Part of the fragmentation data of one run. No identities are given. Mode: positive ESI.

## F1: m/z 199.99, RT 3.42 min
strong (>30%): 99.02 116.94 120.96 122.95 138.96 140.96 156.97 158.97 174.97 175.00 176.98
medium (5-30%): 75.98 83.67 113.96 133.12 144.84 157.97 158.00 162.94 163.96 175.99 177.97

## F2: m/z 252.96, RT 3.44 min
strong (>30%): 165.90 180.92 187.90 198.92 199.94 200.92 216.94 234.95 235.95 252.95
medium (5-30%): 55.53 96.71 146.95 165.25 165.31 186.94 196.93 201.94 216.85 218.93 221.92 239.95

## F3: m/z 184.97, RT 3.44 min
strong (>30%): 97.96 124.97 133.98 134.94 142.98
medium (5-30%): 72.41 88.95 106.96 113.47 116.93 119.44 121.94 127.95 131.61 134.98 135.48 146.45 152.95 157.97 173.00 174.01 175.00

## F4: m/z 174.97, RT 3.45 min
strong (>30%): 73.69 103.02 133.98 138.95 144.98 156.96 168.96 174.97
medium (5-30%): 60.99 68.19 68.95 87.46 95.95 106.99 121.94 124.96 124.98 126.48 134.48 134.78 150.95 155.46

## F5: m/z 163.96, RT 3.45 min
strong (>30%): 50.15 107.96 116.94 121.07 124.98 130.96 133.98 134.94 135.94 146.99 154.96 163.97
medium (5-30%): 113.96

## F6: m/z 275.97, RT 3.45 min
strong (>30%): 134.94 193.01 198.93 201.94 234.95
medium (5-30%): 97.99 152.95 157.02 162.93 168.93 170.96 173.88 174.97 180.92 180.95 183.91 209.96 215.01 216.94 252.96 258.95 261.93

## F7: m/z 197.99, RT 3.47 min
strong (>30%): 120.95 138.95 140.96 156.96 174.97 176.98
medium (5-30%): 51.82 64.88 69.86 77.81 78.18 83.62 87.22 100.68 104.95 116.97 117.07 119.82 133.98 134.94 157.96 162.98

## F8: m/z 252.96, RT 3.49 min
strong (>30%): 198.92 216.94 233.53 234.95 235.95 239.94 252.96
medium (5-30%): 103.52 126.76 132.01 137.18 148.31 156.97 182.99 183.91 214.92 218.91 226.52 230.92 230.95 236.95 248.92

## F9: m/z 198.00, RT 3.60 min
strong (>30%): 62.67 66.26 82.48 107.00 120.96 122.95 125.97 131.98 133.98 138.96 140.96 146.68 152.95 156.94 156.97 158.97 162.98 163.97 174.97 176.99
medium (5-30%): 147.95 163.94

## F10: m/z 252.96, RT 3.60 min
strong (>30%): 171.13 180.92 198.93 199.91 200.92 216.94 234.95
medium (5-30%): 52.49 82.03 109.37 157.50 168.97 175.02 177.90 183.92 185.93 186.93 188.98 199.94 201.92 208.92 236.95

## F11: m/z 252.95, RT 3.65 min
strong (>30%): 198.93 217.93 234.95
medium (5-30%): 57.19 66.15 137.95 168.39 169.99 174.97 180.92 185.90 186.94 198.98 200.92 216.94 218.94 230.92 232.97 234.55 236.96 239.41 252.97

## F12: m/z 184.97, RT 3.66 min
strong (>30%): 89.46 97.96 115.97 124.97 133.98 138.95 142.98
medium (5-30%): 72.84 88.95 101.20 113.50 120.97 124.40 130.36 134.48 136.96 147.00 154.97 170.97 171.03 174.99 179.95

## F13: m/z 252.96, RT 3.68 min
strong (>30%): 93.23 185.91 198.92 200.92 208.92 216.93 234.95 236.95
medium (5-30%): 50.64 79.65 104.42 118.44 125.28 142.30 168.92 172.88 181.92 193.92 217.95 218.94 232.96 235.95

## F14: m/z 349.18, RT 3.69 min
strong (>30%): 103.05 115.49 192.91 212.92 216.89 226.93 231.94 246.59 248.94 249.91 284.41 291.41 294.86 298.11 300.44 309.89 329.90 349.18
medium (5-30%): 159.07 256.33 258.88 267.86

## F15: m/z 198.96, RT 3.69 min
strong (>30%): 78.27 105.63 120.95 121.20 138.95 140.96 156.96 157.47 158.97 160.91 174.97 175.98 176.98
medium (5-30%): 100.12 102.76 104.34 109.23 133.01 157.96 162.94 168.96 194.99

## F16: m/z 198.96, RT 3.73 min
strong (>30%): 75.29 78.50 107.99 113.96 116.93 120.96 122.95 125.01 131.98 138.96 140.96 156.96 156.97 157.96 158.97 163.98 174.97 175.97 176.97 194.90 196.94
medium (5-30%): 52.30

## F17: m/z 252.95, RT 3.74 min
strong (>30%): 59.79 129.02 156.97 180.92 198.93 199.93 216.94 230.92 234.95 236.94 236.96
medium (5-30%): 53.34 77.09 138.96 170.83 173.93 190.95 200.92 213.91 214.09 235.95 252.96

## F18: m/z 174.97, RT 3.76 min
strong (>30%): 116.93 120.94 121.95 133.98 138.95 143.99 156.96 174.97
medium (5-30%): 74.41 90.95 104.94 115.58 117.93 119.93 122.95 124.98 133.61 134.94 138.98 154.95 158.97 166.96

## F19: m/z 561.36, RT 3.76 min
strong (>30%): 66.43 140.07 144.10 145.12 187.19 201.13 244.13 301.10 302.92 319.24 322.88 348.86 352.86 361.25 372.84 396.84 414.54 435.32 450.83 478.50 488.31 561.35

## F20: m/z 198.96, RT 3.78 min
strong (>30%): 138.96 156.96 158.97 174.97
medium (5-30%): 54.69 92.27 97.99 107.71 120.96 122.95 134.94 140.96 146.71 148.97 151.93 153.97 161.46 162.95 176.98 183.91 191.93 194.91

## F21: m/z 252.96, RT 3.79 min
strong (>30%): 180.92 198.93 216.94 234.95
medium (5-30%): 60.38 73.37 93.49 119.29 120.95 136.21 141.10 156.94 161.03 165.90 192.84 200.93 201.93 205.92 208.93 232.93 236.95 240.94

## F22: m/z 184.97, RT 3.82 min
strong (>30%): 70.38 88.95 97.97 101.95 106.96 115.97 116.94 120.95 124.97 127.47 133.98 134.94 134.98 138.97 152.95 153.97 154.96 156.98 172.97 175.96
medium (5-30%): 54.85 130.00

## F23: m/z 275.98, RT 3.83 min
strong (>30%): 168.92 198.93
medium (5-30%): 62.38 100.29 116.94 117.53 134.95 136.96 152.95 162.94 180.92 183.91 185.90 185.93 192.93 216.94 218.94 224.66 232.62 234.95 235.96 239.94

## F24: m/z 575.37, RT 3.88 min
strong (>30%): 90.81 158.11 183.11 201.12 202.13 257.15 413.28 428.83 454.39 505.14 533.17
medium (5-30%): 110.72 111.40 165.10 184.10 257.18 319.24 366.87 413.50 457.26 475.67 501.78

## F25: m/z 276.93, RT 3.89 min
strong (>30%): 137.02 171.46 198.93 208.92 216.94 217.94 218.94 234.95
medium (5-30%): 105.08 123.41 183.91 193.92 198.79 200.92 201.05 204.91 212.92 223.94 226.93 235.95 236.95 250.91

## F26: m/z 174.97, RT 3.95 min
strong (>30%): 174.97
medium (5-30%): 92.65 97.68 107.46 116.94 118.96 120.95 122.95 129.49 134.94 136.95 138.95 142.98 143.34 146.53 156.96 157.97 158.97 170.96
weak (<5%): 116.96 133.97

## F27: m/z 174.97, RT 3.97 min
strong (>30%): 122.95 124.97 134.94 138.85 138.96 156.97 158.97 174.97
medium (5-30%): 61.85 62.92 72.47 90.95 106.96 116.93 120.94 131.50 133.98 134.48 139.95 140.96 161.10 163.00

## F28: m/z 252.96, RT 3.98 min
strong (>30%): 198.93 199.92 229.91 234.95 252.95
medium (5-30%): 85.34 100.98 105.09 146.09 169.40 170.96 195.45 202.62 202.97 212.93 216.93 217.94 231.64 234.99 235.95 236.94 249.94

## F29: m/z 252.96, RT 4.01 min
strong (>30%): 111.27 160.54 195.41 198.93 199.92 200.92 209.44 216.94 234.95 236.93 252.95
medium (5-30%): 89.34 138.96 143.42 167.92 180.93 181.92 183.91 187.93 208.93 218.95 235.95

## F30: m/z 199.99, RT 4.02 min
strong (>30%): 116.93 122.95 138.96 140.96 150.95 154.48 156.97 158.97 174.97
medium (5-30%): 71.08 71.32 114.95 120.95 121.92 127.13 129.62 154.11 154.96 156.97 159.96 168.97 194.91

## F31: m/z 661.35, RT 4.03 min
strong (>30%): 226.06 280.16 363.23 370.84 407.31 410.82 425.20 500.78 576.79 661.35
medium (5-30%): 183.17 345.14 375.18 419.98 446.23 480.83 511.45 526.22 540.77 644.22 644.40 645.35

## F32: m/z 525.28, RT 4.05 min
strong (>30%): 263.14 284.68 305.81 343.82 367.26 412.18 419.85 433.83 525.29
medium (5-30%): 127.05 133.04 291.90 296.98 305.11 352.88 362.82 368.87 382.91 418.83 438.80 452.48 492.81

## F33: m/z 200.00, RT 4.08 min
strong (>30%): 120.95 122.95 138.95 138.96 140.95 156.97 158.97 161.98 174.97 176.98
medium (5-30%): 75.91 93.07 137.67 138.75 139.00 143.95 151.97 157.96 161.99 175.00 175.98 194.99

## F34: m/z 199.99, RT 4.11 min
strong (>30%): 100.95 122.95 123.95 125.94 128.95 138.96 140.96 158.97 170.97 175.97 176.98
medium (5-30%): 66.33 106.99 116.93 116.98 120.95 148.94 150.96 158.99 177.00 186.09 197.05

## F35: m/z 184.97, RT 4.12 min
strong (>30%): 60.52 97.96 115.97 124.97 133.98 143.49 170.97 172.97
medium (5-30%): 88.95 107.46 117.02 125.97 129.98 134.94 142.99 143.98 144.99 156.96 163.96 166.99 174.98 176.99

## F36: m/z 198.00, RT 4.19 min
strong (>30%): 114.56 122.95 134.94 138.95 140.96 156.96 158.97 174.97 176.98
medium (5-30%): 48.75 69.50 79.06 89.76 90.90 116.93 120.96 136.94 139.95 140.98 151.83 170.95 175.98

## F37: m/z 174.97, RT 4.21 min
strong (>30%): 125.48 127.95 134.94 138.95 142.81 158.96 163.97 174.80 174.98
medium (5-30%): 50.58 90.98 110.92 116.93 120.92 120.94 133.98 138.92 148.02 152.95 156.96 166.98 170.97

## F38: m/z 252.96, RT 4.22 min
strong (>30%): 71.24 130.25 138.96 176.91 181.41 193.08 193.94 198.92 216.94 219.14 234.95 235.94 236.95 242.92 252.98
medium (5-30%): 122.91 126.00 148.78 156.98 165.44 176.89 180.91

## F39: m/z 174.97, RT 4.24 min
strong (>30%): 97.96 107.02 120.93 124.97 134.18 138.95 146.97 148.94 156.96 163.96 174.98
medium (5-30%): 64.86 107.99 120.95 122.95 124.99 136.95 139.95 152.94 156.99 157.75 157.96

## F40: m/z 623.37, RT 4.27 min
strong (>30%): 201.12 319.17
medium (5-30%): 58.54 84.83 96.08 102.09 139.10 154.08 165.10 168.10 172.32 187.11 202.12 220.13 221.12 221.14 283.13 305.22 320.17 401.24 510.16 619.65

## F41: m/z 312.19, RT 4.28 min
strong (>30%): 91.05 92.06 100.04 102.09 201.12 294.92
medium (5-30%): 73.47 101.05 112.04 137.11 138.09 165.10 184.12 221.15 229.40 235.37 254.96 258.89 269.92 278.92 282.01 290.89

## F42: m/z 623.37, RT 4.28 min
strong (>30%): 183.11 201.13 305.23 319.17 623.37
medium (5-30%): 65.32 123.60 155.09 167.07 185.22 202.12 203.14 206.12 221.09 307.85 320.17 321.18 401.23 453.36 476.11 515.21 568.81

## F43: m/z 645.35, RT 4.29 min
strong (>30%): 107.97 118.75 188.39 225.12 252.15 259.14 294.40 359.15 424.21 459.26 460.25 470.98 524.10 525.27 541.76 559.28 560.27 642.38 643.34 643.39 645.36 645.44

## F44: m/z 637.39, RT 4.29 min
strong (>30%): 201.12 319.17
medium (5-30%): 77.95 100.04 102.09 138.11 154.08 165.10 168.08 183.11 202.13 220.13 319.23 319.27 320.16 320.25 384.27 401.23 437.27 439.64 519.28 637.39

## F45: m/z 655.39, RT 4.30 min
strong (>30%): 153.06 166.08 250.06 252.12 259.13 273.12 319.16 457.29 469.23 537.29 611.31 655.39
medium (5-30%): 53.90 82.26 208.09 294.17 337.19 352.16 395.19 408.21 610.41 615.37

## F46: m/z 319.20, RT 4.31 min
strong (>30%): 102.09 201.12
medium (5-30%): 78.68 83.32 91.05 100.04 101.05 103.69 112.04 113.06 119.05 127.10 137.11 138.09 140.07 152.07 152.96 154.08 165.10 166.10 202.13 228.99

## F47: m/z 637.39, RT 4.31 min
strong (>30%): 201.12 319.16
medium (5-30%): 67.05 78.46 91.05 102.09 154.08 165.10 165.13 166.09 183.11 194.14 202.12 220.13 319.24 320.17 320.24 401.24 402.24 519.28 624.37 637.39

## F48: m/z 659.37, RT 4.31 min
strong (>30%): 659.37
medium (5-30%): 123.09 151.08 170.05 189.06 198.09 214.01 258.94 259.15 297.15 321.25 338.14 341.14 359.16 367.22 370.18 382.19 524.32 559.28 560.30 562.78 659.46

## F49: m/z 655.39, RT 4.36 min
strong (>30%): 329.02 438.26 455.28 497.26 655.40
medium (5-30%): 130.15 196.18 233.05 309.13 338.93 344.85 358.15 382.21 401.23 406.19 526.29 535.78 536.30 537.30 538.30 539.36 637.38

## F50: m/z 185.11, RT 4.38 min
strong (>30%): 88.96 89.37 97.96 98.97 106.96 115.97 120.95 124.97 132.94 133.98 134.94 135.98 138.97 174.98 180.92
medium (5-30%): 101.95 105.21 127.95 134.98 142.98 170.57 170.98

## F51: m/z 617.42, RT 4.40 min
strong (>30%): 102.09 154.09 165.10 167.09 183.11 201.12 299.20 319.22 401.24 404.35 417.31 470.82 549.37
medium (5-30%): 137.11 140.07 198.62 219.12 284.14 305.22 319.25 356.88 362.86

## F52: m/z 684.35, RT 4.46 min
strong (>30%): 96.01 141.04 185.13 195.08 209.04 211.99 215.25 241.07 251.09 252.01 267.17 271.03 291.05 317.11 323.14 340.15 368.15 456.18 505.00 528.33 532.14 684.35

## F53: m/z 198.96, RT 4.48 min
strong (>30%): 65.47 120.95 122.95 138.97 140.96 156.97 170.97 174.97 176.98 196.90
medium (5-30%): 49.35 96.05 122.53 125.76 133.45 136.94 138.96 139.95 158.96 171.55 172.98 194.98

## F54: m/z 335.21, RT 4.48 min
strong (>30%): 98.10 102.09 142.04 148.08 153.73 166.03 169.64 183.60 220.11 239.95 240.03 242.94 243.90 257.97 258.89 261.04 270.92 276.90 288.18 296.92 300.95 323.20

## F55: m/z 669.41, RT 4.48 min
strong (>30%): 224.10 407.19 424.21 452.26 453.29 470.31 496.22 508.28 551.30 607.43 669.41
medium (5-30%): 158.01 158.05 159.03 257.09 325.20 361.19 402.24 453.25 518.81 525.29 652.39

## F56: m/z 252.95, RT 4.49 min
strong (>30%): 138.98 150.00 156.97 170.96 191.94 198.92 200.92 208.92 216.94 220.91 232.93 234.95 251.43 252.97
medium (5-30%): 97.99 117.99 121.96 155.09 181.92 192.92 199.92 230.92

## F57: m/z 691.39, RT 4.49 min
strong (>30%): 180.98 392.21 497.31 537.09 584.75 591.72 689.37 691.39
medium (5-30%): 206.67 222.99 242.11 284.87 288.92 307.15 349.08 460.34 491.27 504.93 529.44 534.93 559.20 608.75

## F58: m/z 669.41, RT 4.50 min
strong (>30%): 452.27 551.30 552.39 669.41
medium (5-30%): 228.04 235.51 253.03 256.03 353.19 368.21 424.20 443.23 451.28 456.81 461.32 469.29 471.32 485.22 516.79 532.78 567.31 597.38

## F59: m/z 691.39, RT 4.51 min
strong (>30%): 691.40
medium (5-30%): 168.10 274.06 338.05 362.18 411.73 434.18 435.20 443.31 444.82 459.32 488.82 511.29 523.57 553.34 574.29 574.75 575.45 608.38 608.75 689.47 691.53

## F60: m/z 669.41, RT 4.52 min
strong (>30%): 425.20 452.27 469.29 669.41
medium (5-30%): 201.12 287.19 288.19 324.10 325.20 368.22 369.20 407.21 408.18 424.23 456.82 523.29 525.32 526.57 551.30 633.40 651.41 653.42

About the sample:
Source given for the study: Actinomyces
MS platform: maXis
Study: ICBG Stuffs Upload
